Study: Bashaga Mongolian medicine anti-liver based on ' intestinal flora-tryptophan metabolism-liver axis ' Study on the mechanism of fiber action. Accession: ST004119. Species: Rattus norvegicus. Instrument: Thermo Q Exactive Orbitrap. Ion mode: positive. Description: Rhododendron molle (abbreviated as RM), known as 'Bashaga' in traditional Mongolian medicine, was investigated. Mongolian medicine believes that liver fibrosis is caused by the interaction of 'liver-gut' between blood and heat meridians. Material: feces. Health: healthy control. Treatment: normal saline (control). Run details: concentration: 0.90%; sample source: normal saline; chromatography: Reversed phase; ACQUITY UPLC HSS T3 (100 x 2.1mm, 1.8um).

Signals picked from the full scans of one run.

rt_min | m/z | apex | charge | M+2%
2.17 | 225.9912 | 1.8e6 | - | -
2.17 | 230.9702 | 1.6e6 | - | -
2.17 | 202.9753 | 1.6e6 | - | -
2.17 | 156.1022 | 1.3e6 | 1 | -
2.17 | 304.1506 | 1.2e6 | 1 | -
2.17 | 195.1132 | 1.0e6 | - | -
2.17 | 307.1503 | 9.6e5 | - | -
2.17 | 220.1182 | 7.0e5 | - | -
2.17 | 207.9807 | 6.9e5 | - | -
2.17 | 229.9624 | 6.0e5 | - | -
2.17 | 336.1657 | 5.6e5 | - | -
2.17 | 253.9861 | 5.2e5 | - | -
2.17 | 241.1297 | 4.0e5 | - | -
2.17 | 484.2029 | 3.3e5 | - | -
2.17 | 245.1498 | 3.1e5 | - | -
2.17 | 255.1341 | 2.8e5 | - | -
2.17 | 183.1131 | 2.8e5 | - | -
2.17 | 210.9643 | 2.7e5 | - | -
2.17 | 291.1553 | 2.6e5 | - | -
2.17 | 187.0026 | 2.5e5 | - | -
2.17 | 328.1393 | 2.5e5 | - | -
2.17 | 259.1292 | 2.4e5 | - | -
2.17 | 227.1393 | 2.3e5 | - | -
2.17 | 221.1286 | 2.2e5 | - | -
2.17 | 114.0667 | 2.2e5 | - | -
2.17 | 287.0699 | 2.0e5 | - | -
2.17 | 527.1593 | 1.9e5 | - | -
2.17 | 276.1446 | 1.9e5 | - | -
2.17 | 190.1189 | 1.9e5 | - | -
2.17 | 258.1339 | 1.5e5 | - | -
2.17 | 366.1763 | 1.5e5 | - | -
2.17 | 319.1502 | 1.5e5 | - | -
2.17 | 249.1446 | 1.1e5 | - | -
2.20 | 154.0614 | 1.0e6 | - | -
2.20 | 242.1025 | 4.6e5 | - | -
2.20 | 262.1399 | 3.5e5 | - | -
2.20 | 282.1190 | 3.4e5 | - | -
2.20 | 115.9645 | 2.8e5 | - | -
2.20 | 199.1809 | 1.6e5 | - | -
2.20 | 236.1032 | 1.5e5 | - | -
2.20 | 125.0713 | 1.5e5 | - | -
2.20 | 249.0067 | 1.4e5 | - | -
2.20 | 274.1286 | 1.4e5 | - | -
2.24 | 336.1557 | 2.2e6 | 1 | -
2.24 | 277.1397 | 2.1e6 | 1 | -
2.24 | 137.0712 | 2.0e6 | 1 | -
2.24 | 104.0534 | 2.0e6 | - | -
2.24 | 260.1244 | 8.5e5 | - | -
2.24 | 125.0367 | 4.4e5 | - | -
2.24 | 176.0557 | 3.7e5 | - | -
2.24 | 140.0343 | 3.3e5 | - | -
2.24 | 102.0556 | 3.1e5 | - | -
2.24 | 158.0450 | 3.0e5 | - | -
2.24 | 168.1135 | 3.0e5 | - | -
2.24 | 227.0116 | 2.8e5 | - | -
2.24 | 139.9823 | 2.3e5 | - | -
2.24 | 303.1190 | 2.3e5 | - | -
2.24 | 268.1295 | 2.2e5 | - | -
2.24 | 256.0929 | 1.9e5 | - | -
2.24 | 115.0758 | 1.8e5 | - | -
2.24 | 164.0344 | 1.8e5 | - | -
2.24 | 298.1037 | 1.6e5 | - | -
2.24 | 170.1179 | 1.6e5 | - | -
2.24 | 202.1553 | 1.5e5 | - | -
2.24 | 203.9955 | 1.4e5 | - | -
2.24 | 156.9752 | 1.4e5 | - | -
2.28 | 130.9667 | 2.0e6 | - | -
2.28 | 139.9635 | 2.0e6 | - | -
2.28 | 188.1284 | 1.3e6 | 1 | -
2.28 | 280.1757 | 1.1e6 | - | -
2.28 | 274.1036 | 9.5e5 | - | -
2.28 | 150.0558 | 6.7e5 | - | -
2.28 | 277.0008 | 3.5e5 | - | -
2.28 | 151.9377 | 2.4e5 | - | -
2.28 | 202.9514 | 2.1e5 | - | -
2.28 | 210.0876 | 1.6e5 | - | -
2.28 | 202.9876 | 1.4e5 | - | -
2.28 | 283.1493 | 1.3e5 | - | -
2.31 | 171.0766 | 4.2e5 | - | -
2.31 | 211.1192 | 2.1e5 | - | -
2.31 | 113.0602 | 1.6e5 | - | -
2.31 | 219.1747 | 1.1e5 | - | -
2.31 | 146.9745 | 1.1e5 | - | -
2.35 | 177.9565 | 1.5e5 | - | -
2.35 | 331.9161 | 1.2e5 | - | -
2.35 | 127.0506 | 1.2e5 | - | -
2.38 | 112.0510 | 2.2e6 | - | -
2.38 | 145.1337 | 1.2e6 | - | -
2.38 | 172.9775 | 8.8e5 | - | -
2.38 | 149.9406 | 6.8e5 | - | -
2.38 | 143.9971 | 1.7e5 | - | -
2.41 | 157.9741 | 2.2e6 | - | -
2.41 | 148.9773 | 2.2e6 | - | -
2.41 | 111.9689 | 1.8e6 | - | -
2.41 | 142.9593 | 1.6e6 | - | -
2.41 | 184.9859 | 1.3e6 | - | -
2.41 | 140.9619 | 1.3e6 | - | -
2.41 | 140.9515 | 1.2e6 | - | -
2.41 | 126.9723 | 1.2e6 | - | -
2.41 | 142.9670 | 1.0e6 | - | -
2.41 | 145.9547 | 9.5e5 | - | -
2.41 | 223.9886 | 8.0e5 | - | -
2.41 | 231.0979 | 7.4e5 | - | -
2.41 | 180.9901 | 6.6e5 | - | -
2.41 | 116.9724 | 6.6e5 | - | -
2.41 | 125.9646 | 6.3e5 | - | -
2.41 | 140.9960 | 6.0e5 | - | -
2.41 | 186.9565 | 6.0e5 | - | -
2.41 | 176.9722 | 5.7e5 | - | -
2.41 | 118.1231 | 4.0e5 | - | -
2.41 | 128.1074 | 4.0e5 | - | -
2.45 | 220.1006 | 2.1e6 | - | -
2.45 | 190.1077 | 2.0e6 | - | -
2.45 | 169.0359 | 1.9e6 | - | -
2.45 | 426.1975 | 1.1e6 | - | -
2.45 | 318.1552 | 8.8e5 | - | -
2.45 | 264.1345 | 7.5e5 | - | -
2.45 | 218.1028 | 7.3e5 | - | -
2.45 | 206.1391 | 6.5e5 | - | -
2.45 | 224.1398 | 4.5e5 | - | -
2.48 | 200.1033 | 2.0e6 | - | -
2.48 | 286.1289 | 2.0e6 | - | -
2.48 | 168.0658 | 2.0e6 | - | -
2.48 | 195.1132 | 2.0e6 | - | -
2.48 | 204.0870 | 2.0e6 | - | -
2.48 | 329.1711 | 1.9e6 | - | -
2.48 | 297.1448 | 1.9e6 | - | -
2.48 | 248.1495 | 1.8e6 | - | -
2.48 | 238.1553 | 1.8e6 | - | -
2.48 | 134.0604 | 1.7e6 | - | -
2.48 | 274.0924 | 1.5e6 | - | -
2.48 | 289.1397 | 1.5e6 | - | -
2.48 | 238.0712 | 1.5e6 | - | -
2.48 | 160.1083 | 1.5e6 | - | -
2.48 | 138.0432 | 1.5e6 | - | -
2.48 | 223.1081 | 1.5e6 | - | -
2.48 | 224.0920 | 1.3e6 | - | -
2.48 | 226.0713 | 1.3e6 | - | -
2.48 | 214.1441 | 1.2e6 | - | -
2.48 | 303.1191 | 1.2e6 | - | -
2.48 | 202.1441 | 1.2e6 | - | -
2.48 | 283.1293 | 1.2e6 | - | -
2.48 | 256.1183 | 1.2e6 | - | -
2.48 | 158.1179 | 1.1e6 | - | -
2.48 | 171.1130 | 1.1e6 | - | -
2.48 | 150.0778 | 1.1e6 | - | -
2.48 | 245.1136 | 1.1e6 | - | -
2.48 | 174.1129 | 1.1e6 | - | -
2.48 | 140.1072 | 1.1e6 | - | -
2.48 | 204.1345 | 1.0e6 | - | -
2.48 | 268.1182 | 1.0e6 | - | -
2.48 | 200.1284 | 1.0e6 | - | -
2.48 | 254.1138 | 9.9e5 | - | -
2.48 | 215.1030 | 9.7e5 | - | -
2.48 | 199.1082 | 9.6e5 | - | -
2.48 | 231.1343 | 9.2e5 | - | -
2.48 | 192.0881 | 9.2e5 | - | -
2.48 | 202.1189 | 8.6e5 | - | -
2.48 | 250.1650 | 8.4e5 | - | -
2.48 | 268.1547 | 8.4e5 | - | -
2.48 | 266.0887 | 8.3e5 | - | -
2.48 | 114.0554 | 8.2e5 | - | -
2.48 | 371.1817 | 7.9e5 | - | -
2.48 | 305.1345 | 7.8e5 | - | -
2.48 | 234.0983 | 7.7e5 | - | -
2.48 | 130.0866 | 7.5e5 | - | -
2.48 | 288.1558 | 7.5e5 | - | -
2.48 | 302.1350 | 7.5e5 | - | -
2.48 | 123.0557 | 7.4e5 | - | -
2.48 | 124.0762 | 7.4e5 | - | -
2.48 | 257.1136 | 7.4e5 | - | -
2.48 | 232.1006 | 6.6e5 | - | -
2.48 | 232.1184 | 6.5e5 | - | -
2.48 | 373.1971 | 5.9e5 | - | -
2.48 | 169.0974 | 5.8e5 | - | -
2.48 | 140.0344 | 5.6e5 | - | -
2.48 | 160.1335 | 5.5e5 | - | -
2.48 | 128.0710 | 5.5e5 | - | -
2.48 | 175.1193 | 5.2e5 | - | -
2.48 | 168.1022 | 5.1e5 | - | -
2.48 | 361.1719 | 4.9e5 | - | -
2.48 | 185.1288 | 4.9e5 | - | -
2.48 | 114.0667 | 4.6e5 | - | -
2.48 | 317.1712 | 4.4e5 | - | -
2.48 | 228.0982 | 4.2e5 | - | -
2.48 | 276.1446 | 4.2e5 | - | -
2.48 | 142.0502 | 3.8e5 | - | -
2.48 | 333.1661 | 3.8e5 | - | -
2.48 | 110.0606 | 3.7e5 | - | -
2.48 | 347.1451 | 3.0e5 | - | -
2.48 | 112.0399 | 2.8e5 | - | -
2.48 | 336.1657 | 2.5e5 | - | -
2.48 | 266.1502 | 2.4e5 | - | -
2.52 | 213.1237 | 2.1e6 | - | -
2.52 | 227.1393 | 2.0e6 | - | -
2.52 | 119.0496 | 1.9e6 | - | -
2.52 | 130.0502 | 1.8e6 | - | -
2.52 | 291.1553 | 1.7e6 | - | -
2.52 | 244.1293 | 1.7e6 | - | -
2.52 | 274.1401 | 1.7e6 | - | -
2.52 | 236.1131 | 1.5e6 | - | -
2.52 | 204.1234 | 1.3e6 | - | -
2.52 | 186.1241 | 1.3e6 | - | -
2.52 | 286.1400 | 1.2e6 | - | -
2.52 | 240.0869 | 1.2e6 | - | -
2.52 | 242.1026 | 1.2e6 | - | -
2.52 | 273.1448 | 1.1e6 | - | -
2.52 | 282.1339 | 1.0e6 | - | -
2.52 | 257.1499 | 9.8e5 | - | -
2.52 | 300.1449 | 9.8e5 | - | -
2.52 | 497.1984 | 9.8e5 | - | -
2.52 | 126.0554 | 9.6e5 | - | -
2.52 | 270.0977 | 9.6e5 | - | -
2.52 | 155.0341 | 9.6e5 | - | -
2.52 | 190.0713 | 9.5e5 | - | -
2.52 | 218.0850 | 9.4e5 | - | -
2.52 | 201.1237 | 9.1e5 | - | -
2.52 | 314.1713 | 8.7e5 | - | -
2.52 | 175.1081 | 8.3e5 | - | -
2.52 | 342.1663 | 8.1e5 | - | -
2.52 | 238.1077 | 8.0e5 | - | -
2.52 | 269.1610 | 8.0e5 | - | -
2.52 | 226.1189 | 7.7e5 | - | -
2.52 | 156.0771 | 7.6e5 | - | -
2.52 | 256.0819 | 7.5e5 | - | -
2.52 | 303.1554 | 7.5e5 | - | -
2.52 | 258.1452 | 6.9e5 | - | -
2.52 | 174.0765 | 6.8e5 | - | -
2.52 | 284.0992 | 6.8e5 | - | -
2.52 | 341.1713 | 6.7e5 | - | -
2.52 | 147.1130 | 6.5e5 | - | -
2.52 | 172.0971 | 6.4e5 | - | -
2.52 | 316.1506 | 6.0e5 | - | -
2.52 | 197.0928 | 5.9e5 | - | -
2.52 | 276.1556 | 5.6e5 | - | -
2.52 | 275.1604 | 5.3e5 | - | -
2.52 | 333.1773 | 5.3e5 | - | -
2.52 | 255.0979 | 5.2e5 | - | -
2.52 | 301.1504 | 5.2e5 | - | -
2.52 | 229.1298 | 4.8e5 | - | -
2.52 | 187.1445 | 4.8e5 | - | -
2.52 | 334.1610 | 4.8e5 | - | -
2.52 | 157.0974 | 4.8e5 | - | -
2.52 | 121.0653 | 4.7e5 | - | -
2.52 | 148.0607 | 4.2e5 | - | -
2.52 | 317.2186 | 4.2e5 | - | -
2.52 | 228.0870 | 4.2e5 | - | -
2.52 | 317.1348 | 4.1e5 | - | -
2.52 | 240.1344 | 4.0e5 | - | -
2.52 | 282.1455 | 3.9e5 | - | -
2.52 | 255.1454 | 3.0e5 | - | -
2.52 | 164.0709 | 2.7e5 | - | -
2.55 | 262.1112 | 2.2e6 | 1 | -
2.55 | 219.1342 | 2.2e6 | - | -
2.55 | 229.1187 | 2.0e6 | - | -
2.55 | 246.1451 | 2.0e6 | - | -
2.55 | 190.1441 | 1.9e6 | - | -
2.55 | 224.1285 | 1.8e6 | - | -
2.55 | 144.0658 | 1.6e6 | - | -
2.55 | 212.1032 | 1.5e6 | - | -
2.55 | 288.2033 | 1.4e6 | - | -
2.55 | 167.1182 | 1.3e6 | - | -
2.55 | 198.0764 | 1.2e6 | - | -
2.55 | 298.1765 | 1.2e6 | - | -
2.55 | 218.1390 | 1.2e6 | - | -
2.55 | 256.1295 | 1.2e6 | - | -
2.55 | 285.1449 | 1.1e6 | - | -
2.55 | 313.1761 | 1.1e6 | - | -
2.55 | 221.1288 | 1.0e6 | - | -
2.55 | 242.1137 | 1.0e6 | - | -
2.55 | 300.1922 | 9.2e5 | - | -
2.55 | 270.1341 | 8.8e5 | - | -
2.55 | 342.1552 | 8.2e5 | - | -
2.55 | 287.1241 | 7.9e5 | - | -
2.55 | 216.1598 | 7.5e5 | - | -
2.55 | 142.0865 | 7.5e5 | - | -
2.55 | 185.0924 | 7.2e5 | - | -
2.55 | 182.1179 | 7.2e5 | - | -
2.55 | 271.1292 | 7.1e5 | - | -
2.55 | 213.1349 | 6.7e5 | - | -
2.55 | 230.1026 | 6.2e5 | - | -
2.55 | 284.1609 | 6.1e5 | - | -
2.55 | 127.0393 | 6.0e5 | - | -
2.55 | 300.1557 | 5.9e5 | - | -
2.55 | 137.1076 | 5.9e5 | - | -
2.55 | 312.1451 | 5.8e5 | - | -
2.55 | 312.1553 | 5.8e5 | - | -
2.55 | 210.0765 | 5.5e5 | - | -
2.55 | 232.1295 | 5.2e5 | - | -
2.55 | 328.1506 | 5.2e5 | - | -
2.55 | 296.1609 | 5.1e5 | - | -
2.55 | 327.1554 | 5.1e5 | - | -
2.55 | 172.0607 | 4.9e5 | - | -
2.55 | 129.1026 | 4.7e5 | - | -
2.55 | 167.0821 | 4.5e5 | - | -
2.55 | 329.1347 | 4.4e5 | - | -
2.55 | 357.1661 | 4.3e5 | - | -
2.55 | 173.1288 | 4.2e5 | - | -
2.55 | 346.1608 | 4.2e5 | - | -
2.55 | 158.0815 | 3.9e5 | - | -
2.55 | 278.1602 | 3.9e5 | - | -
2.55 | 193.0975 | 3.7e5 | - | -
2.55 | 331.1977 | 3.7e5 | - | -
2.55 | 233.1138 | 3.7e5 | - | -
2.55 | 315.1661 | 3.6e5 | - | -
2.55 | 298.1402 | 3.5e5 | - | -
2.55 | 244.1659 | 3.5e5 | - | -
2.55 | 369.1661 | 3.4e5 | - | -
2.55 | 111.0446 | 3.0e5 | - | -
2.55 | 254.1502 | 3.0e5 | - | -
2.55 | 325.1397 | 2.7e5 | - | -
2.55 | 236.1033 | 2.7e5 | - | -
2.55 | 331.1504 | 2.5e5 | - | -
2.59 | 166.0502 | 1.9e6 | - | -
2.59 | 214.1189 | 1.7e6 | - | -
2.59 | 253.0822 | 1.4e6 | - | -
2.59 | 194.0815 | 1.3e6 | - | -
2.59 | 211.1082 | 1.1e6 | - | -
2.59 | 260.1497 | 1.0e6 | - | -
2.59 | 241.1186 | 1.0e6 | - | -
2.59 | 237.1236 | 9.7e5 | - | -
2.59 | 148.0396 | 9.7e5 | - | -
2.59 | 216.1347 | 8.3e5 | - | -
2.59 | 275.1240 | 8.1e5 | - | -
2.59 | 183.1132 | 7.7e5 | - | -
2.59 | 354.2026 | 5.5e5 | - | -
2.59 | 228.0505 | 5.4e5 | - | -
2.59 | 353.1712 | 5.3e5 | - | -
2.59 | 399.1765 | 5.2e5 | - | -
2.59 | 208.0970 | 4.9e5 | - | -
2.59 | 265.1187 | 4.9e5 | - | -
2.59 | 284.1495 | 4.6e5 | - | -
2.59 | 317.1824 | 4.3e5 | - | -
2.59 | 294.1452 | 3.7e5 | - | -
2.59 | 268.1296 | 3.1e5 | - | -
2.59 | 354.1661 | 2.4e5 | - | -
2.59 | 322.1401 | 2.3e5 | - | -
2.62 | 212.0921 | 2.1e6 | - | -
2.62 | 245.1500 | 1.8e6 | - | -
2.62 | 267.1343 | 1.6e6 | - | -
2.62 | 184.1084 | 1.0e6 | - | -
2.62 | 318.1661 | 8.3e5 | - | -
2.62 | 269.1138 | 7.3e5 | - | -
2.62 | 239.1030 | 7.3e5 | - | -
2.62 | 318.2027 | 7.0e5 | - | -
2.62 | 287.1605 | 6.8e5 | - | -
2.62 | 310.1764 | 6.3e5 | - | -
2.62 | 207.1132 | 6.2e5 | - | -
2.62 | 309.1450 | 5.8e5 | - | -
2.62 | 299.1247 | 5.1e5 | - | -
2.62 | 339.1556 | 5.0e5 | - | -
2.62 | 348.1766 | 4.8e5 | - | -
2.62 | 294.1815 | 4.5e5 | - | -
2.62 | 301.1402 | 4.2e5 | - | -
2.62 | 244.1547 | 3.9e5 | - | -
2.62 | 216.0870 | 3.6e5 | - | -
2.62 | 281.1137 | 3.3e5 | - | -
2.62 | 278.1503 | 3.3e5 | - | -
2.62 | 302.1715 | 3.0e5 | - | -
2.62 | 326.1603 | 3.0e5 | - | -
2.62 | 340.1506 | 2.9e5 | - | -
2.66 | 228.1346 | 2.0e6 | - | -
2.66 | 225.1237 | 1.9e6 | - | -
2.66 | 252.1233 | 1.5e6 | - | -
2.66 | 253.1550 | 1.3e6 | - | -
2.66 | 280.1660 | 1.1e6 | - | -
2.66 | 154.0865 | 1.0e6 | - | -
2.66 | 231.1456 | 8.9e5 | - | -
2.66 | 288.1921 | 8.0e5 | - | -
2.66 | 513.3083 | 7.7e5 | - | -
2.66 | 354.1521 | 7.5e5 | - | -
2.66 | 234.1241 | 7.4e5 | - | -
2.66 | 181.1339 | 7.2e5 | - | -
2.66 | 332.1818 | 6.7e5 | - | -
2.66 | 279.1016 | 5.9e5 | - | -
2.66 | 479.1881 | 4.8e5 | - | -
2.66 | 330.1660 | 4.6e5 | - | -
2.66 | 382.1977 | 4.0e5 | - | -
2.66 | 296.1499 | 3.8e5 | - | -
2.66 | 326.1715 | 3.3e5 | - | -
2.69 | 281.1500 | 2.2e6 | - | -
2.69 | 208.1336 | 1.7e6 | - | -
2.69 | 360.2133 | 1.0e6 | - | -
2.69 | 295.1295 | 9.8e5 | - | -
2.69 | 200.0921 | 9.4e5 | - | -
2.69 | 272.1609 | 9.0e5 | - | -
2.69 | 346.1975 | 8.5e5 | - | -
2.69 | 254.1390 | 8.1e5 | - | -
2.69 | 241.1549 | 7.6e5 | - | -
2.69 | 228.1235 | 7.6e5 | - | -
2.69 | 266.1390 | 7.4e5 | - | -
2.69 | 270.1452 | 6.7e5 | - | -
2.69 | 259.1657 | 6.4e5 | - | -
2.69 | 282.1817 | 6.1e5 | - | -
2.69 | 238.1442 | 5.9e5 | - | -
2.69 | 332.1480 | 5.8e5 | - | -
2.69 | 341.1823 | 5.1e5 | - | -
2.69 | 311.1240 | 4.9e5 | - | -
2.69 | 323.1604 | 4.8e5 | - | -
2.69 | 289.1761 | 4.3e5 | - | -
